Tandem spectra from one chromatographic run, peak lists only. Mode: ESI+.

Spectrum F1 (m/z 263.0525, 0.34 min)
ions = [
    (101.0084, 4),
    (119.0190, 9),
    (131.0191, 4),
    (143.0189, 100),
    (145.0345, 5),
    (155.0188, 43),
    (161.0295, 69),
    (173.0294, 47),
    (185.0294, 6),
    (191.0391, 10),
    (203.0394, 10),
    (217.1264, 6),
    (221.0505, 8),
    (245.1202, 5),
    (263.0527, 18)
]

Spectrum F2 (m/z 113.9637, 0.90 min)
ions = [
    (90.9477, 100),
    (108.9583, 21),
    (113.9637, 39)
]

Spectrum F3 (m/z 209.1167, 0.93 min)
ions = [
    (93.0699, 29),
    (95.0491, 23),
    (99.0442, 34),
    (107.0854, 37),
    (109.0648, 55),
    (111.0806, 40),
    (121.0649, 30),
    (121.1009, 26),
    (123.0804, 30),
    (131.0856, 22),
    (149.0599, 28),
    (149.0959, 84),
    (151.0755, 100),
    (163.0754, 23),
    (167.1063, 36),
    (177.0543, 35),
    (191.1053, 35),
    (209.1151, 81)
]

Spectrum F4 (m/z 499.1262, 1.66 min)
ions = [
    (174.9698, 5),
    (213.0361, 7),
    (215.0513, 7),
    (217.0673, 16),
    (224.9829, 6),
    (245.0636, 6),
    (275.0446, 6),
    (275.0724, 50),
    (293.0833, 100),
    (307.0634, 6),
    (319.0612, 6),
    (337.0731, 59),
    (379.0840, 87),
    (391.0845, 13),
    (499.1277, 25)
]

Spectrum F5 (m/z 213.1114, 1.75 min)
ions = [
    (79.0543, 8),
    (83.0492, 9),
    (93.0702, 19),
    (95.0855, 15),
    (107.0856, 19),
    (109.0647, 16),
    (111.0439, 9),
    (111.0805, 22),
    (125.0595, 9),
    (125.0962, 11),
    (135.0803, 33),
    (149.0961, 17),
    (153.0910, 100),
    (167.0695, 12),
    (167.1065, 14),
    (177.0908, 13),
    (195.1015, 29),
    (213.1098, 64)
]

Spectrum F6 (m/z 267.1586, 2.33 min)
ions = [
    (99.0440, 27),
    (101.0598, 17),
    (107.0856, 14),
    (111.0804, 17),
    (121.1011, 13),
    (123.0804, 28),
    (125.0598, 21),
    (149.0962, 32),
    (163.1118, 14),
    (167.1067, 24),
    (171.1170, 14),
    (189.1273, 30),
    (191.1067, 40),
    (207.1379, 22),
    (209.1173, 91),
    (231.1381, 21),
    (249.1484, 52),
    (267.1573, 100)
]

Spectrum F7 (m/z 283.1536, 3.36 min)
ions = [
    (93.0699, 21),
    (95.0491, 27),
    (95.0855, 21),
    (97.0648, 27),
    (99.0440, 85),
    (101.0597, 45),
    (107.0854, 16),
    (109.0647, 25),
    (111.0803, 17),
    (119.0854, 17),
    (137.0960, 25),
    (163.1115, 26),
    (187.1116, 17),
    (205.1221, 72),
    (223.1327, 83),
    (247.1326, 55),
    (265.1431, 100),
    (283.1513, 93)
]

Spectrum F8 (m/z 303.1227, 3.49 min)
ions = [
    (93.0699, 22),
    (95.0490, 24),
    (95.0855, 23),
    (121.0648, 23),
    (123.0437, 25),
    (123.0803, 24),
    (133.1014, 26),
    (135.0805, 29),
    (137.0597, 95),
    (145.1012, 21),
    (151.0388, 40),
    (151.0752, 24),
    (163.1122, 24),
    (175.1115, 22),
    (183.0808, 30),
    (211.0752, 35),
    (271.0972, 26),
    (303.1202, 100)
]

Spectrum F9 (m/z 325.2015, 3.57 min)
ions = [
    (93.0699, 8),
    (95.0490, 8),
    (95.0855, 9),
    (99.0440, 12),
    (107.0491, 11),
    (107.0855, 8),
    (109.0648, 11),
    (119.0855, 8),
    (123.0805, 10),
    (125.0961, 10),
    (127.1115, 9),
    (133.1009, 8),
    (135.0803, 8),
    (181.0499, 10),
    (209.1152, 10),
    (289.1788, 9),
    (307.1861, 10),
    (325.1977, 100)
]

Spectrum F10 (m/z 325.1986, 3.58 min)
ions = [
    (81.0700, 11),
    (93.0699, 14),
    (95.0490, 13),
    (95.0855, 11),
    (99.0439, 16),
    (107.0491, 13),
    (107.0855, 17),
    (109.0648, 20),
    (119.0857, 13),
    (121.0647, 11),
    (123.0802, 19),
    (125.0961, 15),
    (127.1117, 18),
    (135.0803, 14),
    (161.0960, 12),
    (289.1786, 14),
    (307.1886, 13),
    (325.1971, 100)
]

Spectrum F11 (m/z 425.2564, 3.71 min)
ions = [
    (83.0492, 6),
    (93.0697, 7),
    (95.0489, 7),
    (95.0854, 6),
    (97.0649, 6),
    (99.0440, 10),
    (107.0853, 8),
    (109.0648, 12),
    (111.0806, 11),
    (123.0802, 9),
    (125.0963, 10),
    (135.0806, 7),
    (137.0961, 6),
    (149.0959, 7),
    (165.0905, 5),
    (223.1307, 5),
    (407.2421, 6),
    (425.2554, 100)
]

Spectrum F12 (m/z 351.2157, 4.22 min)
ions = [
    (93.0699, 9),
    (95.0855, 8),
    (99.0440, 8),
    (101.0597, 9),
    (107.0854, 9),
    (109.0648, 8),
    (111.0803, 7),
    (119.0854, 7),
    (121.1010, 8),
    (123.0804, 9),
    (125.0960, 7),
    (127.0752, 7),
    (135.0800, 7),
    (145.1008, 6),
    (149.0963, 8),
    (315.1945, 7),
    (333.2051, 12),
    (351.2143, 100)
]

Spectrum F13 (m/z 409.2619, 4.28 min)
ions = [
    (83.0493, 18),
    (85.0648, 11),
    (93.0699, 15),
    (95.0492, 10),
    (95.0855, 14),
    (99.0440, 19),
    (105.0700, 10),
    (107.0855, 15),
    (109.0648, 13),
    (119.0854, 10),
    (121.1011, 11),
    (123.0804, 17),
    (125.0960, 17),
    (135.0803, 12),
    (137.0962, 11),
    (149.0959, 10),
    (163.1116, 11),
    (409.2563, 100)
]

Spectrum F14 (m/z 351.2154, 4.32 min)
ions = [
    (81.0701, 8),
    (93.0699, 9),
    (95.0856, 9),
    (99.0440, 10),
    (105.0697, 6),
    (107.0855, 12),
    (109.0648, 8),
    (111.0803, 7),
    (119.0853, 8),
    (121.1011, 8),
    (123.0802, 10),
    (125.0961, 7),
    (133.1010, 7),
    (135.0803, 7),
    (149.0961, 7),
    (163.1120, 6),
    (333.2049, 9),
    (351.2143, 100)
]

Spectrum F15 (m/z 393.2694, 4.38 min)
ions = [
    (93.0699, 27),
    (95.0492, 22),
    (99.0440, 42),
    (107.0856, 31),
    (109.0647, 28),
    (119.0855, 24),
    (121.1010, 24),
    (123.0803, 32),
    (125.0961, 46),
    (127.1116, 33),
    (135.0804, 29),
    (145.1010, 24),
    (149.0961, 27),
    (163.1117, 30),
    (205.1221, 27),
    (233.1148, 23),
    (375.2560, 23),
    (393.2639, 100)
]

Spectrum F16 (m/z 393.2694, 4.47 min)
ions = [
    (83.0492, 55),
    (93.0699, 69),
    (95.0855, 52),
    (99.0440, 69),
    (107.0855, 65),
    (109.0647, 67),
    (119.0854, 52),
    (123.0803, 72),
    (125.0960, 89),
    (127.1117, 91),
    (135.0804, 64),
    (145.1012, 56),
    (149.0961, 68),
    (163.1117, 68),
    (205.1223, 90),
    (233.1147, 54),
    (375.2536, 53),
    (393.2641, 100)
]

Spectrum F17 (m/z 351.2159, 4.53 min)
ions = [
    (81.0700, 9),
    (93.0699, 14),
    (95.0855, 15),
    (99.0440, 21),
    (105.0697, 8),
    (107.0855, 17),
    (109.0648, 9),
    (119.0854, 12),
    (121.1012, 10),
    (123.0803, 10),
    (125.0958, 8),
    (133.1010, 11),
    (135.0805, 8),
    (145.1012, 9),
    (147.1165, 8),
    (149.0961, 8),
    (333.2051, 11),
    (351.2144, 100)
]

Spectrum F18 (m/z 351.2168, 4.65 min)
ions = [
    (81.0700, 27),
    (93.0698, 31),
    (95.0854, 26),
    (99.0439, 23),
    (105.0697, 19),
    (107.0854, 31),
    (109.0648, 20),
    (109.1010, 20),
    (119.0854, 23),
    (121.1010, 22),
    (123.0804, 28),
    (125.0959, 25),
    (133.1009, 23),
    (149.0960, 21),
    (151.1116, 20),
    (167.0701, 40),
    (333.2058, 25),
    (351.2141, 100)
]

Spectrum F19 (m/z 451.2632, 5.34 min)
ions = [
    (81.0700, 4),
    (95.0855, 5),
    (107.0856, 4),
    (211.0940, 16),
    (263.1618, 100),
    (451.2643, 54)
]

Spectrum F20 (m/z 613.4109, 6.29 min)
ions = [
    (81.0701, 52),
    (93.0698, 41),
    (95.0856, 66),
    (105.0700, 53),
    (107.0856, 75),
    (109.1012, 72),
    (119.0854, 51),
    (121.0648, 35),
    (121.1010, 53),
    (127.1116, 77),
    (135.1169, 36),
    (161.1325, 34),
    (173.0956, 35),
    (215.1435, 50),
    (241.1594, 35),
    (407.2939, 50),
    (595.3970, 100),
    (613.4161, 72)
]

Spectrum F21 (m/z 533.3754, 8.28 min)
ions = [
    (123.9140, 3),
    (143.0842, 3),
    (149.0954, 3),
    (173.1338, 3),
    (246.0237, 3),
    (249.1098, 25),
    (277.1410, 11),
    (290.8604, 3),
    (492.3442, 3),
    (533.3799, 100)
]

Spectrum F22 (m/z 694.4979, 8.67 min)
ions = [
    (327.0760, 13),
    (379.9471, 5),
    (383.1400, 32),
    (439.2029, 69),
    (449.7803, 4),
    (495.2653, 100),
    (551.3266, 44),
    (607.3901, 41),
    (663.4547, 34)
]

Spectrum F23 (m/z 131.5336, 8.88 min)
ions = [
    (88.0043, 100),
    (97.0096, 59),
    (111.0204, 7),
    (115.9641, 29),
    (116.9720, 7)
]

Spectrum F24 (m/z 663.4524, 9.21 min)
ions = [
    (327.0783, 24),
    (383.1407, 44),
    (439.2035, 63),
    (495.2657, 100),
    (551.3281, 40),
    (607.3914, 26),
    (663.4514, 6)
]

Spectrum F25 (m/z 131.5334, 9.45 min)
ions = [
    (88.0043, 100),
    (97.0095, 59),
    (111.0202, 6),
    (115.9640, 34),
    (116.9720, 6),
    (121.9660, 6)
]

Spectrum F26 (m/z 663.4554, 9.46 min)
ions = [
    (327.0771, 36),
    (383.1407, 64),
    (439.2032, 78),
    (495.2654, 100),
    (551.3280, 40),
    (607.3903, 24),
    (663.4535, 6)
]

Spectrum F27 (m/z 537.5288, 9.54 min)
ions = [
    (281.2952, 22),
    (282.2789, 100),
    (299.3060, 13),
    (537.5341, 5)
]

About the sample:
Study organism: Homo sapiens
Instrument: Q Exactive
Study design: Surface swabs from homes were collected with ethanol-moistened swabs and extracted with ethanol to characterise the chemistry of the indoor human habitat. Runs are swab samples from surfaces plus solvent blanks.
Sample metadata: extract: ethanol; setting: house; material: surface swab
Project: Homechem LCMS data
Keywords: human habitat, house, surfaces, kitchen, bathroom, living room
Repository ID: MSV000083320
